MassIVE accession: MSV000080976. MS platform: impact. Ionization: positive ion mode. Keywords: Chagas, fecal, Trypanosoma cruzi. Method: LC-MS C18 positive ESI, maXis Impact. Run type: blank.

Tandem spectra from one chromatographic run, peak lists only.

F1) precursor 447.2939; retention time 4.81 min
mass=447.2942, height=100
mass=262.9224, height=7
mass=327.8846, height=4

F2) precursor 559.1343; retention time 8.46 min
mass=559.1315, height=100
mass=223.0670, height=12
mass=357.0688, height=11
mass=225.0605, height=9
mass=301.0637, height=6
mass=285.0139, height=5

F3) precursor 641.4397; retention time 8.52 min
mass=641.4356, height=100
mass=117.0955, height=12
mass=621.4167, height=5

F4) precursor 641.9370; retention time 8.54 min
mass=641.9403, height=100
mass=84.9884, height=7
mass=117.0944, height=6

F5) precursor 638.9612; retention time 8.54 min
mass=117.0958, height=100
mass=175.1389, height=74
mass=313.2010, height=74
mass=637.4171, height=60

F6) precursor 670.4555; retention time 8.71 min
mass=670.4581, height=100
mass=117.0956, height=16
mass=175.1372, height=7
mass=255.1553, height=6
mass=99.0860, height=5

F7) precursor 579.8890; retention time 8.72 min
mass=87.0497, height=100
mass=203.1329, height=30
mass=559.3802, height=28

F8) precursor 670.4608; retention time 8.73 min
mass=670.4589, height=100
mass=117.0954, height=10

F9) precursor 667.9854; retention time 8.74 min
mass=117.0969, height=100
mass=87.0509, height=52

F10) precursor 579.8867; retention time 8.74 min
mass=87.0506, height=100
mass=559.3657, height=59
mass=117.0956, height=50

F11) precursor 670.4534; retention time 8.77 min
mass=670.4587, height=100
mass=175.1351, height=10
mass=186.1286, height=8
mass=117.0946, height=7

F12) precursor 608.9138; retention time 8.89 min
mass=87.0499, height=100
mass=588.3824, height=24
mass=145.0925, height=17
mass=559.3611, height=16
mass=588.8904, height=13

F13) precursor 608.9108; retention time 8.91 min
mass=87.0497, height=100
mass=588.8946, height=30
mass=588.3959, height=28
mass=203.1334, height=24

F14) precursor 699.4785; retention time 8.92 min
mass=699.4786, height=100
mass=117.0953, height=14
mass=695.9741, height=8
mass=175.1362, height=7
mass=696.4793, height=6
mass=696.2183, height=4
mass=255.1596, height=4
mass=583.3862, height=4
mass=233.1742, height=3

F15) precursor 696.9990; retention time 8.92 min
mass=175.1347, height=100
mass=117.0968, height=97
mass=352.8239, height=41
mass=233.1731, height=39
mass=447.2931, height=35
mass=215.1455, height=32
mass=133.0892, height=30
mass=186.1284, height=29

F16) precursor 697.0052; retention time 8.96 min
mass=117.0954, height=100
mass=233.1804, height=54
mass=115.0807, height=46

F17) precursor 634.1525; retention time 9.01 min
mass=634.1510, height=100
mass=357.0683, height=25
mass=358.0700, height=21
mass=223.0645, height=17
mass=300.0648, height=14
mass=286.0141, height=14
mass=356.0712, height=12
mass=301.0633, height=12
mass=359.0685, height=11
mass=287.0056, height=10
mass=225.0621, height=9
mass=227.0415, height=9
mass=299.0673, height=9
mass=302.0618, height=8
mass=373.1007, height=7
mass=224.0702, height=7
mass=285.0103, height=6
mass=73.0543, height=5
mass=632.4144, height=5
mass=631.4114, height=5
mass=621.4344, height=5
mass=108.0917, height=5

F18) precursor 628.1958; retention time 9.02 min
mass=355.0717, height=100
mass=299.0648, height=65
mass=223.0679, height=59
mass=356.0733, height=40
mass=285.0124, height=39
mass=225.0482, height=28
mass=371.1046, height=24
mass=359.0315, height=24
mass=357.0706, height=20
mass=300.0660, height=19
mass=224.0677, height=17
mass=281.0538, height=14
mass=73.0532, height=12
mass=286.0121, height=10
mass=360.0302, height=9
mass=301.0617, height=9
mass=226.0457, height=8
mass=341.0175, height=8
mass=167.0610, height=7
mass=267.0024, height=7
mass=372.1059, height=7
mass=207.0348, height=7

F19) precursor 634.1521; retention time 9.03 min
mass=634.1520, height=100
mass=358.0689, height=22
mass=357.0718, height=21
mass=223.0658, height=15
mass=224.0711, height=15
mass=286.0186, height=11
mass=227.0456, height=11
mass=301.0618, height=10
mass=117.0947, height=9
mass=300.0638, height=9
mass=87.0495, height=9
mass=356.0737, height=8
mass=299.0649, height=8
mass=361.0221, height=8
mass=631.4087, height=7
mass=355.0822, height=7
mass=302.0582, height=7
mass=225.0501, height=7
mass=115.0788, height=6
mass=360.0319, height=6

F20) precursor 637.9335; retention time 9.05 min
mass=87.0501, height=100
mass=635.1520, height=85
mass=636.1522, height=53
mass=133.0922, height=15
mass=341.1928, height=15
mass=617.9156, height=14
mass=117.0942, height=14
mass=429.2812, height=14
mass=175.1388, height=13
mass=417.2514, height=12

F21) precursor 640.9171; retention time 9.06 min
mass=640.9111, height=100
mass=87.0501, height=20
mass=617.4136, height=13
mass=637.6769, height=5
mass=203.1320, height=5
mass=617.9180, height=4
mass=284.8150, height=4
mass=475.2816, height=3

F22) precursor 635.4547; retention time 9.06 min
mass=633.1520, height=100
mass=87.0497, height=41
mass=117.0963, height=15
mass=203.1324, height=9
mass=175.1365, height=7
mass=233.1763, height=6
mass=81.0356, height=5
mass=633.3971, height=5

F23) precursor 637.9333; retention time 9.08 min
mass=87.0498, height=100
mass=635.1501, height=43
mass=117.0945, height=32
mass=617.9010, height=19
mass=636.1525, height=17
mass=617.4114, height=16
mass=261.1751, height=15
mass=175.1381, height=15
mass=203.1292, height=13
mass=634.1459, height=10
mass=99.0857, height=9

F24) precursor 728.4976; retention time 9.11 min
mass=728.4968, height=100
mass=117.0952, height=14
mass=175.1364, height=9
mass=87.0492, height=7
mass=233.1793, height=5
mass=108.0913, height=4
mass=679.4597, height=3
mass=447.2987, height=3
mass=157.1055, height=3
mass=81.0392, height=3
mass=389.2565, height=3
mass=115.0813, height=3
mass=176.1389, height=3

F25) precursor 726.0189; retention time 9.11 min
mass=117.0960, height=100
mass=175.1359, height=82
mass=291.2211, height=37
mass=563.3788, height=34
mass=409.2729, height=30
mass=99.0863, height=29
mass=115.0815, height=26
mass=233.1758, height=23
mass=621.4007, height=22

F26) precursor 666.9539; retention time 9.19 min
mass=87.0501, height=100
mass=261.1691, height=20
mass=117.0963, height=18
mass=646.9297, height=17
mass=646.4322, height=17

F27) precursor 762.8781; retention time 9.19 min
mass=505.3357, height=100
mass=117.0972, height=99
mass=621.4158, height=90
mass=496.3310, height=69
mass=409.2660, height=66
mass=447.2994, height=65
mass=554.3703, height=65
mass=737.5055, height=63
mass=389.2506, height=57
mass=563.3752, height=57
mass=233.1793, height=56
mass=291.2194, height=55
mass=99.0846, height=52
mass=186.1271, height=50
mass=438.2976, height=49
mass=679.4606, height=49
mass=351.2266, height=48
mass=175.1345, height=45
mass=467.3085, height=42
mass=564.3841, height=41
mass=115.0804, height=38
mass=87.0496, height=37

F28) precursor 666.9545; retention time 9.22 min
mass=87.0499, height=100
mass=203.1319, height=24
mass=175.1371, height=21
mass=646.4369, height=19
mass=647.4359, height=18
mass=233.1788, height=18
mass=117.0972, height=17
mass=341.1964, height=14
mass=649.4088, height=14
mass=261.1751, height=14
mass=200.1309, height=13
mass=157.1228, height=12
mass=617.4208, height=10
mass=145.0872, height=10
mass=646.9360, height=10
mass=417.2427, height=10
mass=467.3116, height=9

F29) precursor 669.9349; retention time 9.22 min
mass=669.9340, height=100
mass=87.0490, height=21
mass=646.4410, height=6
mass=117.0979, height=5
mass=417.2474, height=4
mass=341.1965, height=4
mass=525.3474, height=4
mass=666.4550, height=4
mass=646.9296, height=3
mass=592.3730, height=3
mass=649.4199, height=3
mass=203.1311, height=3
mass=233.1810, height=3
mass=438.2935, height=3

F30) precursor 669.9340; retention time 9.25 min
mass=669.9341, height=100
mass=87.0505, height=24
mass=646.4281, height=11
mass=117.0948, height=6
mass=646.9339, height=6
mass=203.1326, height=6
mass=359.2105, height=3
mass=457.2735, height=3
